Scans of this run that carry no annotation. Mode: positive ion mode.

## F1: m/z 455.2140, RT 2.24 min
{116.0689, 14%}
{166.0489, 5%}
{186.0866, 3%}
{195.0766, 99%}
{196.0769, 4%}
{223.0710, 100%}
{224.0751, 14%}
{294.1431, 10%}
{322.1408, 6%}

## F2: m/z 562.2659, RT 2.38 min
{72.0800, 9%}
{129.0656, 7%}
{129.1023, 8%}
{150.0589, 22%}
{152.0333, 9%}
{155.0798, 7%}
{157.0973, 12%}
{158.0921, 8%}
{169.0604, 32%}
{186.0872, 100%}
{200.1382, 11%}
{203.1132, 7%}
{212.1020, 10%}
{212.1380, 7%}
{228.1335, 29%}
{240.1330, 20%}
{249.1287, 9%}
{257.1243, 19%}
{269.1214, 14%}
{296.1335, 7%}
{297.1191, 27%}
{311.1689, 9%}
{314.1455, 20%}
{368.1922, 23%}
{377.1837, 11%}
{385.2175, 18%}
{396.1875, 11%}
{413.2151, 18%}

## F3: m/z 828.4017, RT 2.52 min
{86.0579, 2%}
{99.0540, 2%}
{129.1017, 3%}
{130.0859, 3%}
{147.1100, 3%}
{171.0772, 11%}
{214.1207, 2%}
{218.1532, 6%}
{242.1131, 9%}
{260.1213, 2%}
{275.1725, 2%}
{300.1146, 3%}
{370.2087, 2%}
{371.1588, 2%}
{371.2126, 2%}
{388.2205, 43%}
{389.2208, 7%}
{506.2245, 4%}
{606.8154, 3%}
{728.3260, 2%}
{729.3311, 2%}
{756.3761, 7%}
{756.8774, 9%}
{757.3744, 6%}
{757.8738, 2%}
{819.3975, 2%}
{819.8915, 2%}
{828.4007, 100%}

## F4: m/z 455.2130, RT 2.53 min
{116.0700, 12%}
{161.0686, 3%}
{166.0484, 5%}
{171.0749, 4%}
{195.0758, 67%}
{196.0791, 8%}
{223.0704, 100%}
{224.0745, 15%}
{232.1458, 4%}
{294.1444, 10%}
{322.1385, 7%}

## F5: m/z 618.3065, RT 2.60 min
{129.0645, 30%}
{141.0650, 22%}
{155.0805, 44%}
{159.0746, 54%}
{185.0917, 24%}
{187.0695, 100%}
{200.1018, 55%}
{212.1025, 21%}
{213.0861, 38%}
{226.1177, 32%}
{255.1426, 18%}
{257.1224, 24%}
{258.1087, 46%}
{270.1084, 18%}
{283.1368, 24%}
{284.1236, 37%}
{312.1643, 20%}
{315.1288, 31%}
{329.1916, 22%}
{341.1453, 36%}
{358.1706, 25%}
{361.6996, 27%}
{386.1649, 33%}
{477.9890, 27%}
{497.2829, 27%}
{540.0037, 76%}
{554.2999, 41%}
{558.0132, 29%}

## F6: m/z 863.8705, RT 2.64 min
{155.0799, 21%}
{171.0770, 8%}
{172.1063, 8%}
{187.0686, 6%}
{224.1005, 7%}
{242.1121, 29%}
{258.1055, 8%}
{300.1170, 16%}
{329.1921, 12%}
{428.1765, 17%}
{525.1905, 6%}
{541.2332, 6%}
{542.2109, 7%}
{642.2883, 12%}
{650.2881, 32%}
{650.7880, 24%}
{651.2873, 10%}
{693.7991, 7%}
{694.3031, 7%}
{758.3565, 40%}
{759.3685, 10%}
{760.3586, 8%}
{761.8350, 8%}
{770.8388, 100%}
{771.3405, 75%}
{771.8422, 38%}
{772.3436, 20%}
{863.8706, 63%}

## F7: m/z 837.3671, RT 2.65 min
{86.0588, 10%}
{171.0742, 28%}
{226.1169, 15%}
{242.1468, 9%}
{244.0912, 9%}
{258.1056, 12%}
{272.1220, 9%}
{299.1345, 12%}
{300.1180, 30%}
{301.1169, 11%}
{301.1474, 31%}
{329.1906, 12%}
{379.6802, 25%}
{380.1810, 17%}
{414.1500, 10%}
{471.2166, 32%}
{472.2240, 10%}
{526.2206, 9%}
{641.7753, 12%}
{650.2867, 44%}
{650.7868, 27%}
{651.2918, 12%}
{758.3566, 100%}
{759.3581, 37%}
{760.3641, 21%}
{829.3898, 12%}
{835.3977, 13%}
{837.3670, 14%}

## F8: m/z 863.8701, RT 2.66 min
{127.0871, 29%}
{155.0807, 47%}
{159.0742, 17%}
{171.0759, 24%}
{242.1109, 43%}
{258.1037, 14%}
{286.1408, 39%}
{325.1563, 16%}
{329.1892, 14%}
{339.2034, 15%}
{343.1564, 18%}
{428.1754, 31%}
{521.2709, 67%}
{522.2674, 22%}
{539.2722, 16%}
{578.2874, 48%}
{579.2860, 16%}
{650.2920, 27%}
{650.7836, 26%}
{709.3610, 19%}
{758.3613, 43%}
{759.3560, 24%}
{770.8387, 100%}
{771.3365, 93%}
{771.8386, 66%}
{772.3396, 29%}
{772.8270, 15%}
{863.8683, 31%}

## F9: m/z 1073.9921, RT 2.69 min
{147.1113, 5%}
{261.1523, 13%}
{270.1057, 7%}
{371.2013, 6%}
{383.1542, 13%}
{384.1642, 10%}
{389.2050, 10%}
{390.2111, 5%}
{488.2841, 5%}
{545.3093, 5%}
{546.3066, 6%}
{779.2908, 6%}
{827.4308, 5%}
{924.3987, 8%}
{924.9244, 5%}
{925.4312, 7%}
{1001.4403, 6%}
{1009.4612, 32%}
{1009.9634, 41%}
{1010.4650, 25%}
{1010.9603, 15%}
{1011.4899, 8%}
{1037.5399, 11%}
{1038.5474, 7%}
{1065.0095, 5%}
{1065.4867, 6%}
{1065.9927, 6%}
{1073.9880, 100%}

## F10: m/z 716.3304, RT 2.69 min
{70.0632, 5%}
{127.0845, 5%}
{143.0813, 5%}
{143.1141, 4%}
{155.0808, 10%}
{171.0750, 27%}
{185.0919, 5%}
{242.1120, 5%}
{260.1231, 35%}
{261.1263, 5%}
{261.1535, 4%}
{268.1284, 7%}
{299.1339, 4%}
{317.1443, 11%}
{337.1490, 7%}
{355.1601, 7%}
{397.2041, 5%}
{412.1781, 4%}
{426.2320, 6%}
{430.1898, 100%}
{431.1944, 23%}
{432.1908, 4%}
{454.2241, 5%}
{519.2673, 8%}
{519.7636, 4%}
{543.2783, 4%}
{713.3398, 44%}
{714.3422, 21%}

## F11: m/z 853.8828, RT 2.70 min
{155.0788, 18%}
{173.0548, 21%}
{175.1179, 26%}
{187.0703, 19%}
{286.1378, 49%}
{302.0964, 52%}
{315.1268, 17%}
{361.1797, 18%}
{373.1311, 24%}
{399.1483, 17%}
{430.1550, 36%}
{456.2073, 17%}
{483.1810, 26%}
{501.1914, 51%}
{511.2538, 79%}
{511.7534, 46%}
{529.2701, 27%}
{553.2579, 69%}
{554.2557, 20%}
{566.2894, 19%}
{586.2900, 44%}
{610.2792, 72%}
{611.2822, 21%}
{629.2471, 25%}
{686.2687, 35%}
{754.3804, 25%}
{851.4165, 89%}
{853.8815, 100%}

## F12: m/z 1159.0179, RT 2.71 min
{171.0770, 6%}
{268.1288, 3%}
{388.2165, 34%}
{389.2199, 12%}
{438.1964, 6%}
{454.1954, 6%}
{573.2971, 11%}
{574.2831, 4%}
{606.2792, 5%}
{635.3104, 4%}
{862.3920, 4%}
{920.4149, 4%}
{929.4307, 9%}
{930.4103, 4%}
{980.4554, 10%}
{980.9594, 13%}
{981.4564, 5%}
{981.9451, 6%}
{991.4304, 4%}
{1065.4893, 20%}
{1065.9865, 23%}
{1066.4886, 15%}
{1066.9893, 13%}
{1067.4847, 6%}
{1067.9834, 3%}
{1124.5529, 4%}
{1150.0038, 3%}
{1159.0145, 100%}

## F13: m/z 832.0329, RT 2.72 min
{127.0845, 8%}
{143.0799, 12%}
{155.0804, 11%}
{171.0755, 25%}
{242.1097, 8%}
{272.1702, 9%}
{299.1293, 8%}
{300.1158, 22%}
{329.1869, 9%}
{379.6815, 43%}
{380.1818, 13%}
{412.1814, 8%}
{415.2006, 8%}
{460.2289, 8%}
{597.7676, 11%}
{641.7789, 11%}
{645.3057, 9%}
{650.2827, 25%}
{650.7800, 18%}
{651.2729, 8%}
{758.3551, 100%}
{759.3568, 28%}
{760.3597, 11%}
{770.8427, 10%}
{771.3453, 10%}
{829.4007, 10%}
{830.3984, 13%}
{832.0321, 10%}

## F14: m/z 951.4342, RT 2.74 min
{70.0645, 6%}
{127.0848, 3%}
{155.0793, 4%}
{238.1165, 3%}
{256.1270, 8%}
{260.1203, 3%}
{268.1273, 9%}
{325.1488, 3%}
{357.1727, 14%}
{369.1734, 3%}
{426.1945, 8%}
{594.2827, 5%}
{624.2935, 4%}
{738.3391, 3%}
{738.8448, 3%}
{794.3613, 7%}
{795.3615, 3%}
{823.3737, 5%}
{823.8742, 4%}
{871.8996, 60%}
{872.4019, 54%}
{872.9045, 26%}
{873.4062, 11%}
{900.4061, 4%}
{941.9224, 4%}
{942.4278, 5%}
{942.9313, 3%}
{951.4330, 100%}

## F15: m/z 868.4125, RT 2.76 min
{127.0845, 42%}
{143.1153, 23%}
{155.0797, 48%}
{171.0750, 21%}
{171.1107, 20%}
{187.0686, 11%}
{226.1166, 12%}
{242.1114, 13%}
{268.1293, 15%}
{283.1396, 14%}
{286.1368, 12%}
{299.1299, 9%}
{303.1751, 14%}
{325.1477, 12%}
{339.1608, 11%}
{396.1827, 31%}
{428.2457, 11%}
{467.2534, 11%}
{485.7207, 32%}
{486.2260, 18%}
{495.2511, 28%}
{602.2840, 21%}
{605.2991, 9%}
{623.3062, 39%}
{624.3129, 16%}
{626.7842, 11%}
{864.8557, 9%}
{868.4128, 100%}

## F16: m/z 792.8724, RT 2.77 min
{86.0580, 29%}
{127.0843, 21%}
{143.0783, 37%}
{155.0788, 37%}
{171.0740, 100%}
{214.1159, 23%}
{226.1138, 15%}
{242.1114, 62%}
{243.1182, 11%}
{268.1229, 37%}
{283.1367, 13%}
{311.1656, 13%}
{339.1614, 15%}
{339.1983, 12%}
{367.1928, 14%}
{372.2198, 16%}
{398.2166, 25%}
{412.1741, 17%}
{429.2403, 24%}
{433.7439, 18%}
{518.7680, 90%}
{519.2706, 38%}
{519.7708, 17%}
{639.3223, 15%}
{682.3876, 13%}
{776.8383, 23%}
{777.3401, 12%}
{790.4039, 83%}

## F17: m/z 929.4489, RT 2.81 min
{86.0576, 8%}
{157.0951, 7%}
{171.0747, 7%}
{204.1319, 18%}
{268.1262, 4%}
{270.1432, 7%}
{284.1202, 11%}
{383.1889, 5%}
{400.2486, 9%}
{440.2073, 4%}
{570.3153, 12%}
{667.3697, 17%}
{668.3763, 7%}
{724.3925, 6%}
{767.3262, 4%}
{837.4382, 6%}
{850.9048, 73%}
{851.4042, 70%}
{851.9056, 37%}
{852.4079, 16%}
{852.9083, 5%}
{879.4177, 12%}
{879.9138, 13%}
{880.4155, 8%}
{923.4075, 4%}
{927.0810, 5%}
{927.4135, 6%}
{929.4473, 100%}

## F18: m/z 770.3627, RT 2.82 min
{86.0587, 10%}
{127.0848, 8%}
{155.0791, 8%}
{157.0946, 14%}
{171.0739, 16%}
{175.1147, 11%}
{185.0892, 14%}
{242.1108, 13%}
{244.1266, 7%}
{254.1092, 13%}
{272.1198, 17%}
{298.1367, 7%}
{315.1627, 9%}
{325.1471, 14%}
{343.1562, 15%}
{386.2008, 13%}
{396.1832, 7%}
{414.1899, 11%}
{453.2043, 7%}
{457.1979, 7%}
{471.2101, 9%}
{474.2239, 31%}
{475.2250, 7%}
{535.2607, 7%}
{734.8459, 17%}
{735.3429, 12%}
{761.8641, 7%}
{770.3616, 100%}

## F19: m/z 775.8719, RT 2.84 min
{70.0644, 9%}
{127.0846, 85%}
{128.0885, 6%}
{155.0795, 54%}
{156.0818, 6%}
{171.0737, 8%}
{175.1167, 5%}
{268.1270, 9%}
{300.1155, 9%}
{319.1686, 12%}
{325.1468, 7%}
{397.1684, 8%}
{426.1936, 4%}
{454.1890, 14%}
{455.1924, 4%}
{529.3023, 4%}
{541.2183, 6%}
{586.3224, 8%}
{598.2424, 4%}
{669.2766, 6%}
{698.8373, 9%}
{740.3126, 10%}
{747.3619, 13%}
{747.8624, 10%}
{748.3654, 5%}
{754.4111, 12%}
{755.4120, 6%}
{775.8714, 100%}

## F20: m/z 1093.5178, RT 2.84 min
{204.1318, 4%}
{339.1621, 6%}
{366.1746, 3%}
{372.2187, 8%}
{396.1841, 6%}
{429.2431, 19%}
{430.2423, 4%}
{513.2217, 6%}
{552.2333, 6%}
{570.2447, 16%}
{571.2473, 5%}
{625.3586, 4%}
{667.3000, 5%}
{795.4269, 25%}
{796.4311, 8%}
{808.3989, 22%}
{808.8997, 19%}
{809.4016, 9%}
{836.9097, 6%}
{837.4070, 6%}
{890.3916, 4%}
{908.4008, 16%}
{909.4008, 7%}
{920.9564, 6%}
{921.4517, 5%}
{1036.5281, 13%}
{1037.5303, 6%}
{1093.5179, 100%}

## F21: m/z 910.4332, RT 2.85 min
{86.0586, 6%}
{159.0744, 11%}
{171.0740, 10%}
{204.1316, 22%}
{242.1113, 11%}
{268.1255, 5%}
{272.1206, 12%}
{275.1694, 15%}
{284.1202, 9%}
{370.1693, 6%}
{442.1875, 6%}
{469.2383, 7%}
{516.2736, 7%}
{613.3154, 11%}
{614.3262, 6%}
{638.3077, 9%}
{778.3674, 4%}
{783.3871, 7%}
{796.3714, 10%}
{831.4005, 80%}
{831.9031, 62%}
{832.4009, 33%}
{832.9009, 11%}
{859.9089, 6%}
{880.4467, 12%}
{881.4440, 5%}
{901.4263, 7%}
{910.4333, 100%}

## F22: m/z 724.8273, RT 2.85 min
{70.0639, 18%}
{127.0839, 24%}
{143.0799, 20%}
{155.0795, 53%}
{159.0747, 24%}
{171.0740, 51%}
{175.1181, 13%}
{177.0527, 15%}
{187.0686, 19%}
{198.0856, 14%}
{242.1098, 29%}
{258.1064, 17%}
{268.1261, 16%}
{273.1162, 15%}
{339.1600, 13%}
{396.1881, 12%}
{398.2200, 17%}
{404.2079, 13%}
{429.2430, 13%}
{544.2799, 34%}
{545.7590, 14%}
{556.2671, 34%}
{594.2870, 100%}
{594.7892, 20%}
{632.3138, 56%}
{632.8135, 31%}
{633.3159, 15%}
{721.3398, 15%}

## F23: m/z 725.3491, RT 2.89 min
{70.0651, 8%}
{127.0855, 7%}
{155.0807, 23%}
{159.0760, 7%}
{171.0764, 13%}
{175.1174, 6%}
{187.0712, 6%}
{226.1178, 6%}
{238.1179, 7%}
{242.1121, 9%}
{256.1280, 12%}
{335.1712, 6%}
{341.2170, 7%}
{369.2131, 7%}
{398.2327, 7%}
{410.2021, 7%}
{429.2438, 7%}
{495.2897, 13%}
{523.2864, 15%}
{555.2805, 14%}
{555.7832, 8%}
{571.2848, 6%}
{632.3169, 100%}
{632.8186, 70%}
{633.3201, 28%}
{633.8217, 9%}
{709.3500, 7%}
{725.3460, 15%}

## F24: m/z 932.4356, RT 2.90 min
{159.0750, 7%}
{171.0770, 11%}
{187.0709, 9%}
{204.1335, 21%}
{315.1636, 8%}
{333.1760, 13%}
{351.1672, 13%}
{408.1841, 8%}
{426.1972, 9%}
{511.2856, 13%}
{519.2350, 14%}
{539.2830, 15%}
{555.2408, 7%}
{687.3271, 6%}
{725.3451, 18%}
{726.3458, 7%}
{754.3705, 11%}
{754.8741, 8%}
{839.4057, 100%}
{839.9049, 87%}
{840.4064, 37%}
{840.9077, 21%}
{853.4053, 8%}
{857.3931, 8%}
{910.4227, 7%}
{928.4676, 8%}
{929.4580, 7%}
{932.4358, 100%}

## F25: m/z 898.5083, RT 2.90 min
{155.0805, 4%}
{173.0910, 2%}
{175.1184, 3%}
{186.0874, 2%}
{266.1156, 4%}
{283.1407, 5%}
{284.1284, 3%}
{299.1356, 3%}
{313.1875, 2%}
{381.1772, 5%}
{420.1872, 4%}
{456.2200, 7%}
{457.2148, 2%}
{506.2454, 2%}
{549.2322, 4%}
{803.3657, 8%}
{803.8730, 7%}
{804.3730, 5%}
{804.8734, 3%}
{823.4150, 3%}
{823.9068, 4%}
{886.9106, 4%}
{887.4020, 4%}
{887.8958, 2%}
{895.9086, 13%}
{896.4128, 13%}
{896.9091, 7%}
{898.5086, 100%}

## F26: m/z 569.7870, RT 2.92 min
{70.0650, 30%}
{127.0864, 33%}
{153.1019, 18%}
{155.0812, 73%}
{159.1126, 77%}
{160.1161, 7%}
{187.1075, 13%}
{201.1051, 27%}
{229.1004, 11%}
{252.1338, 18%}
{255.1451, 16%}
{286.1220, 11%}
{307.1764, 8%}
{312.1670, 14%}
{329.1951, 6%}
{343.1439, 7%}
{364.1987, 7%}
{399.6997, 48%}
{400.2012, 21%}
{400.6996, 7%}
{428.2104, 12%}
{440.1938, 7%}
{476.7362, 100%}
{477.2379, 57%}
{477.7380, 19%}
{513.2780, 33%}
{514.2819, 8%}
{553.2748, 10%}

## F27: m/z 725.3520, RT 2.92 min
{70.0649, 8%}
{127.0870, 8%}
{155.0817, 21%}
{159.0759, 9%}
{171.0757, 9%}
{171.1129, 6%}
{173.0927, 6%}
{175.1182, 6%}
{187.0712, 8%}
{238.1168, 6%}
{256.1284, 10%}
{335.1717, 8%}
{341.2174, 9%}
{369.2155, 6%}
{398.2419, 7%}
{410.2060, 7%}
{426.2379, 5%}
{495.2950, 13%}
{523.2879, 14%}
{524.2905, 6%}
{555.2839, 16%}
{555.7821, 7%}
{632.3199, 100%}
{632.8206, 60%}
{633.3237, 34%}
{633.8246, 8%}
{709.3504, 6%}
{725.3520, 13%}

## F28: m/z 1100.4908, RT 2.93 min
{171.0763, 13%}
{188.1029, 9%}
{242.1146, 14%}
{301.1170, 14%}
{309.0983, 11%}
{327.1314, 16%}
{344.1542, 18%}
{372.1516, 42%}
{373.1540, 10%}
{414.1624, 10%}
{457.2042, 11%}
{474.2303, 50%}
{475.2332, 14%}
{585.2594, 14%}
{595.2495, 11%}
{613.2604, 54%}
{614.2560, 11%}
{662.2991, 12%}
{793.8707, 13%}
{794.3760, 14%}
{914.4233, 37%}
{914.9196, 53%}
{915.4119, 40%}
{915.9155, 19%}
{916.4042, 13%}
{1073.4972, 19%}
{1074.4956, 14%}
{1100.4882, 100%}

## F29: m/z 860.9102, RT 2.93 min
{70.0655, 12%}
{127.0864, 21%}
{155.0804, 31%}
{171.0768, 27%}
{189.1248, 12%}
{224.1026, 14%}
{242.1127, 21%}
{242.1482, 13%}
{268.1291, 13%}
{270.1445, 39%}
{272.1601, 21%}
{281.1251, 14%}
{299.1360, 12%}
{412.2183, 12%}
{442.2330, 15%}
{458.2604, 39%}
{539.2809, 30%}
{595.3221, 12%}
{671.3199, 28%}
{711.8461, 12%}
{712.3528, 13%}
{766.8510, 21%}
{767.3464, 16%}
{767.8604, 12%}
{806.4019, 20%}
{823.8964, 16%}
{859.3990, 58%}
{860.9107, 100%}

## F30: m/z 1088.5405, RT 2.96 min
{127.0865, 4%}
{173.0936, 4%}
{177.0542, 3%}
{242.1120, 5%}
{301.1886, 6%}
{309.0986, 8%}
{339.1693, 5%}
{357.1419, 3%}
{372.2213, 8%}
{373.2284, 4%}
{528.3152, 12%}
{529.3226, 3%}
{667.3586, 2%}
{788.3762, 3%}
{825.3916, 4%}
{837.4383, 4%}
{839.4271, 3%}
{884.4607, 4%}
{896.9441, 3%}
{913.4387, 3%}
{914.4498, 10%}
{915.4421, 10%}
{1084.5541, 15%}
{1085.0402, 3%}
{1085.5466, 15%}
{1086.5433, 5%}
{1086.9792, 3%}
{1088.5438, 100%}

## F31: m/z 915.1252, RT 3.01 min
{155.0829, 20%}
{173.0938, 7%}
{226.1200, 15%}
{268.1323, 10%}
{357.6982, 7%}
{380.1992, 8%}
{381.1999, 7%}
{414.2358, 13%}
{415.2482, 8%}
{430.2314, 16%}
{508.2668, 7%}
{568.3169, 21%}
{569.3151, 44%}
{570.3155, 16%}
{618.2949, 10%}
{639.8471, 20%}
{640.3434, 12%}
{640.8443, 7%}
{731.3521, 7%}
{752.3953, 7%}
{815.0908, 7%}
{842.4592, 7%}
{911.4746, 100%}
{911.9481, 22%}
{912.4659, 68%}
{912.9481, 8%}
{913.4772, 26%}
{915.1242, 23%}

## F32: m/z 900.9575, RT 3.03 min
{127.0876, 23%}
{155.0832, 21%}
{169.1359, 3%}
{171.0775, 3%}
{268.1324, 7%}
{319.1770, 4%}
{325.1544, 5%}
{339.2063, 4%}
{424.2240, 3%}
{493.2822, 3%}
{521.2779, 11%}
{522.2799, 4%}
{578.3011, 11%}
{579.3027, 4%}
{612.3132, 5%}
{612.8124, 3%}
{618.2914, 2%}
{715.3435, 4%}
{738.8845, 4%}
{739.3850, 3%}
{772.3707, 5%}
{823.9183, 5%}
{824.4177, 4%}
{824.9216, 3%}
{843.4031, 4%}
{872.4451, 3%}
{872.9526, 4%}
{900.9576, 100%}

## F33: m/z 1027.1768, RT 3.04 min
{127.0871, 17%}
{155.0834, 26%}
{159.0771, 13%}
{171.0786, 12%}
{173.0955, 16%}
{270.1082, 16%}
{318.1368, 22%}
{339.1732, 13%}
{414.2411, 21%}
{429.2150, 13%}
{430.2355, 40%}
{431.2326, 13%}
{493.2438, 16%}
{558.2915, 14%}
{631.8486, 35%}
{632.3512, 15%}
{639.8489, 54%}
{640.3503, 36%}
{640.8460, 14%}
{668.3542, 19%}
{744.3994, 12%}
{752.4006, 24%}
{773.4014, 13%}
{781.4164, 12%}
{964.8294, 17%}
{965.1533, 22%}
{965.4835, 16%}
{1027.1743, 100%}

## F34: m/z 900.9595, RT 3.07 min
{70.0656, 11%}
{127.0876, 43%}
{143.0822, 13%}
{147.0767, 10%}
{155.0842, 49%}
{156.0840, 11%}
{171.0812, 11%}
{173.0915, 22%}
{175.1200, 12%}
{177.0560, 13%}
{189.0903, 18%}
{212.1068, 11%}
{217.1231, 18%}
{226.1229, 11%}
{325.1521, 12%}
{396.1925, 14%}
{521.2811, 11%}
{600.3084, 32%}
{604.3160, 23%}
{604.8182, 11%}
{756.3811, 10%}
{843.4125, 11%}
{884.4142, 11%}
{893.4527, 14%}
{898.4767, 10%}
{899.1228, 18%}
{899.4546, 20%}
{900.9614, 100%}

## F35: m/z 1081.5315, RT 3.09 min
{127.0876, 9%}
{175.1219, 12%}
{270.1535, 9%}
{272.1294, 9%}
{281.1229, 7%}
{299.1409, 14%}
{343.1670, 7%}
{474.2357, 41%}
{527.2925, 9%}
{535.2762, 13%}
{734.8650, 42%}
{735.3605, 35%}
{735.8740, 11%}
{766.8649, 10%}
{823.4031, 8%}
{823.9007, 11%}
{828.4268, 8%}
{864.4457, 8%}
{887.4319, 19%}
{887.9382, 18%}
{888.4328, 11%}
{892.9543, 13%}
{893.9739, 7%}
{962.5071, 11%}
{990.0004, 8%}
{1069.5376, 15%}
{1079.5758, 9%}
{1081.5294, 100%}

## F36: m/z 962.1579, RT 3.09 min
{127.0879, 13%}
{143.1189, 10%}
{155.0838, 17%}
{171.1143, 13%}
{183.1512, 15%}
{268.1679, 10%}
{311.1749, 15%}
{329.1853, 10%}
{341.2224, 11%}
{408.2298, 11%}
{426.2403, 13%}
{511.3319, 13%}
{539.3250, 17%}
{568.3559, 10%}
{578.3370, 14%}
{596.3478, 22%}
{597.3492, 9%}
{763.3782, 11%}
{763.7135, 13%}
{764.0448, 10%}
{852.4347, 11%}
{852.7676, 12%}
{862.9260, 14%}
{863.4250, 10%}
{871.4366, 9%}
{871.7746, 13%}
{905.4609, 9%}
{962.1586, 100%}

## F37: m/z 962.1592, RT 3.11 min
{127.0881, 13%}
{143.1195, 14%}
{155.0838, 20%}
{171.1154, 10%}
{183.1511, 18%}
{268.1700, 8%}
{311.1758, 20%}
{329.1870, 12%}
{341.2238, 12%}
{408.2300, 13%}
{426.2410, 13%}
{511.3310, 12%}
{539.3253, 17%}
{568.3550, 12%}
{578.3386, 11%}
{596.3453, 16%}
{597.3511, 9%}
{763.3758, 12%}
{763.7125, 15%}
{764.0443, 9%}
{852.4296, 10%}
{852.7647, 11%}
{862.9247, 16%}
{863.4246, 10%}
{871.4391, 10%}
{871.7782, 15%}
{872.1079, 9%}
{962.1573, 100%}

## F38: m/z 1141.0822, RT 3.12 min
{70.0673, 5%}
{155.0814, 5%}
{268.1339, 4%}
{270.1065, 4%}
{301.1170, 6%}
{327.1350, 4%}
{396.1909, 4%}
{398.1748, 8%}
{414.2418, 33%}
{415.2430, 9%}
{493.2501, 7%}
{542.3022, 10%}
{568.2429, 6%}
{641.3723, 4%}
{736.3338, 10%}
{785.4239, 5%}
{793.3531, 9%}
{856.9525, 9%}
{857.4602, 4%}
{961.4468, 5%}
{990.5289, 21%}
{991.0330, 17%}
{991.5314, 14%}
{1018.4785, 8%}
{1019.0267, 5%}
{1019.4667, 5%}
{1019.5139, 4%}
{1141.0833, 100%}

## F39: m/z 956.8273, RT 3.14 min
{127.0884, 15%}
{155.0830, 20%}
{171.1149, 15%}
{183.1507, 23%}
{268.1707, 14%}
{311.1756, 17%}
{329.1865, 12%}
{341.2239, 17%}
{408.2296, 13%}
{426.2414, 19%}
{511.3283, 12%}
{521.3160, 12%}
{539.3250, 22%}
{596.3499, 28%}
{621.3087, 11%}
{758.0449, 17%}
{758.3766, 14%}
{847.1021, 13%}
{847.4330, 13%}
{847.7685, 11%}
{854.9226, 15%}
{855.4313, 12%}
{866.1101, 11%}
{866.4435, 13%}
{866.7801, 15%}
{900.1295, 11%}
{953.4947, 11%}
{956.8265, 100%}

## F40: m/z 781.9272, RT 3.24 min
{129.0667, 15%}
{155.0832, 16%}
{171.0785, 44%}
{173.0937, 14%}
{197.1316, 33%}
{200.1057, 25%}
{229.1329, 26%}
{242.1551, 18%}
{257.1277, 96%}
{268.1701, 36%}
{270.1487, 36%}
{299.1741, 18%}
{325.1914, 21%}
{341.1872, 23%}
{342.2180, 100%}
{343.2209, 22%}
{370.2129, 69%}
{399.2276, 14%}
{425.2208, 25%}
{442.2475, 26%}
{469.2447, 23%}
{597.3240, 83%}
{597.8262, 56%}
{598.3282, 28%}
{639.3546, 16%}
{725.4042, 54%}
{726.4091, 23%}
{781.9308, 28%}

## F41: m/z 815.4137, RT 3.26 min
{70.0671, 20%}
{86.0982, 19%}
{120.0804, 17%}
{127.0877, 30%}
{155.0833, 73%}
{171.0790, 15%}
{173.0933, 35%}
{189.0888, 20%}
{242.1506, 17%}
{252.1383, 19%}
{274.1067, 31%}
{309.1581, 15%}
{325.1533, 21%}
{372.1542, 18%}
{381.1817, 24%}
{396.1935, 18%}
{438.2045, 19%}
{446.1944, 33%}
{485.2409, 28%}
{493.2841, 17%}
{521.2805, 58%}
{543.2494, 100%}
{544.2538, 22%}
{578.2979, 30%}
{600.2698, 40%}
{613.3029, 37%}
{614.3029, 16%}
{726.3828, 29%}

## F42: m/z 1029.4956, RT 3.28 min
{171.0782, 49%}
{268.1310, 20%}
{270.1115, 25%}
{300.1236, 20%}
{329.1731, 58%}
{339.1705, 38%}
{396.1912, 55%}
{509.2375, 19%}
{540.2446, 22%}
{584.2975, 100%}
{584.7997, 52%}
{585.3036, 21%}
{657.3412, 94%}
{658.3409, 30%}
{679.3472, 39%}
{684.3044, 42%}
{785.3970, 39%}
{807.0631, 23%}
{807.3981, 23%}
{807.7339, 24%}
{811.8796, 18%}
{824.8917, 19%}
{938.7930, 68%}
{939.1266, 93%}
{939.4603, 75%}
{939.7944, 48%}
{940.1336, 17%}
{942.4585, 20%}

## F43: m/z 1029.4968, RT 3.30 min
{155.0839, 20%}
{171.0780, 40%}
{300.1218, 26%}
{329.1735, 42%}
{339.1714, 37%}
{381.1804, 22%}
{396.1939, 41%}
{438.2054, 25%}
{471.7352, 27%}
{509.2434, 31%}
{584.2964, 100%}
{584.8027, 52%}
{585.2968, 21%}
{621.2919, 33%}
{657.3395, 75%}
{658.3432, 31%}
{679.3494, 71%}
{680.3491, 25%}
{684.3036, 31%}
{785.4011, 36%}
{807.3983, 19%}
{811.3805, 32%}
{824.3958, 19%}
{938.7924, 50%}
{939.1281, 78%}
{939.4634, 57%}
{939.7927, 32%}
{942.4559, 39%}

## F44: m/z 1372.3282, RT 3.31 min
{101.0715, 5%}
{187.0713, 7%}
{337.1535, 6%}
{372.1593, 6%}
{394.1757, 6%}
{481.2127, 6%}
{540.2525, 6%}
{584.2759, 4%}
{597.2681, 7%}
{616.3149, 7%}
{657.3412, 18%}
{658.3424, 6%}
{666.2978, 12%}
{684.3045, 20%}
{685.3096, 6%}
{785.3841, 5%}
{898.4862, 5%}
{1167.5924, 11%}
{1168.5942, 10%}
{1210.0889, 5%}
{1210.6018, 5%}
{1238.6082, 7%}
{1239.0919, 6%}
{1239.6040, 6%}
{1248.6002, 4%}
{1299.6040, 11%}
{1300.5919, 7%}
{1372.3260, 100%}

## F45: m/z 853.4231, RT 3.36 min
{86.0622, 15%}
{120.0813, 31%}
{143.0831, 19%}
{147.0787, 35%}
{155.0828, 18%}
{157.0998, 22%}
{171.0776, 63%}
{173.0941, 24%}
{189.0877, 18%}
{214.1212, 26%}
{242.1168, 100%}
{243.1184, 25%}
{246.1466, 28%}
{313.1906, 48%}
{341.1842, 59%}
{370.2092, 13%}
{398.2105, 20%}
{415.2030, 14%}
{487.2566, 98%}
{488.2574, 25%}
{523.2551, 14%}
{580.2752, 18%}
{695.3367, 27%}
{695.8342, 15%}
{730.8480, 16%}
{731.3545, 13%}
{748.3742, 24%}
{805.3971, 33%}

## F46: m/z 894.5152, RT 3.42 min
{129.1035, 14%}
{155.0824, 14%}
{157.0960, 9%}
{173.0941, 22%}
{189.0889, 15%}
{226.1555, 10%}
{229.1575, 44%}
{254.1525, 17%}
{257.1272, 22%}
{285.1570, 19%}
{302.1877, 11%}
{311.1749, 9%}
{382.2100, 7%}
{383.2342, 8%}
{410.2446, 14%}
{413.2185, 16%}
{467.2676, 7%}
{482.3018, 64%}
{483.3061, 16%}
{493.2794, 8%}
{555.3335, 11%}
{638.3702, 10%}
{648.3592, 9%}
{649.3434, 11%}
{666.3642, 100%}
{667.3641, 41%}
{668.3771, 10%}
{894.5112, 31%}

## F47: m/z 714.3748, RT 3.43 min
{86.0609, 8%}
{143.0821, 10%}
{143.1190, 21%}
{155.0833, 5%}
{171.0781, 34%}
{171.1142, 5%}
{175.1207, 6%}
{188.1047, 6%}
{272.1276, 11%}
{300.1219, 54%}
{301.1252, 9%}
{357.1468, 5%}
{419.1974, 9%}
{447.1938, 11%}
{504.2162, 11%}
{528.2941, 5%}
{589.3044, 19%}
{590.3072, 9%}
{617.2994, 15%}
{618.2993, 5%}
{624.3173, 7%}
{629.3206, 47%}
{629.8232, 39%}
{630.3233, 14%}
{641.3447, 100%}
{642.3466, 31%}
{643.3468, 6%}
{712.4052, 6%}

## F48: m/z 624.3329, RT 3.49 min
{155.0831, 5%}
{215.1413, 10%}
{272.1632, 4%}
{477.9946, 5%}
{540.0118, 12%}
{558.0244, 4%}
{622.0358, 100%}

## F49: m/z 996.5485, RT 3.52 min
{86.0976, 5%}
{155.0820, 4%}
{157.0963, 4%}
{173.0944, 10%}
{189.0889, 18%}
{226.1583, 5%}
{229.1559, 21%}
{230.1162, 6%}
{230.1619, 6%}
{255.0676, 4%}
{286.1823, 8%}
{287.1795, 4%}
{329.1853, 8%}
{335.0262, 6%}
{383.2336, 100%}
{384.2363, 24%}
{424.2588, 5%}
{485.2743, 4%}
{512.2747, 9%}
{515.2536, 10%}
{586.3255, 6%}
{596.3099, 10%}
{614.3228, 28%}
{615.3232, 5%}
{768.3931, 6%}
{993.4962, 6%}
{994.5140, 4%}
{996.5497, 52%}

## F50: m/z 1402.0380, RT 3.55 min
{329.1930, 5%}
{386.1376, 5%}
{479.2699, 7%}
{485.2057, 13%}
{503.2164, 8%}
{542.2269, 8%}
{554.3083, 6%}
{560.2399, 7%}
{738.3508, 8%}
{756.3602, 19%}
{757.3578, 6%}
{795.3788, 5%}
{813.3857, 10%}
{892.4677, 8%}
{893.4698, 6%}
{1014.0209, 10%}
{1014.5291, 13%}
{1015.0320, 7%}
{1038.4846, 5%}
{1134.5836, 10%}
{1135.0918, 8%}
{1135.6017, 6%}
{1233.9816, 6%}
{1234.6381, 7%}
{1234.9816, 5%}
{1341.6864, 5%}
{1342.1786, 6%}
{1402.0386, 100%}

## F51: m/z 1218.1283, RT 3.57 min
{189.0894, 6%}
{255.1375, 7%}
{286.1416, 7%}
{291.1696, 11%}
{343.1661, 23%}
{344.1677, 6%}
{354.2064, 8%}
{357.1797, 8%}
{371.1973, 6%}
{392.2199, 14%}
{428.2549, 25%}
{429.2572, 6%}
{456.2513, 20%}
{457.2559, 8%}
{562.3271, 8%}
{624.3435, 7%}
{676.3641, 6%}
{739.4102, 14%}
{826.4369, 8%}
{917.4802, 18%}
{918.4821, 8%}
{990.0067, 27%}
{990.5063, 19%}
{991.0035, 15%}
{991.5132, 7%}
{1079.5907, 7%}
{1136.6012, 9%}
{1218.1267, 100%}

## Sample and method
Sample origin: Acinonyx jubatus
MS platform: maXis
Preparation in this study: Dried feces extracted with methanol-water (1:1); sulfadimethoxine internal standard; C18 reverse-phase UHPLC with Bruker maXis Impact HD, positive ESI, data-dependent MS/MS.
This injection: material: feces; health: unhealthy; method: C18 positive ESI maXis; time: Day 4
Project: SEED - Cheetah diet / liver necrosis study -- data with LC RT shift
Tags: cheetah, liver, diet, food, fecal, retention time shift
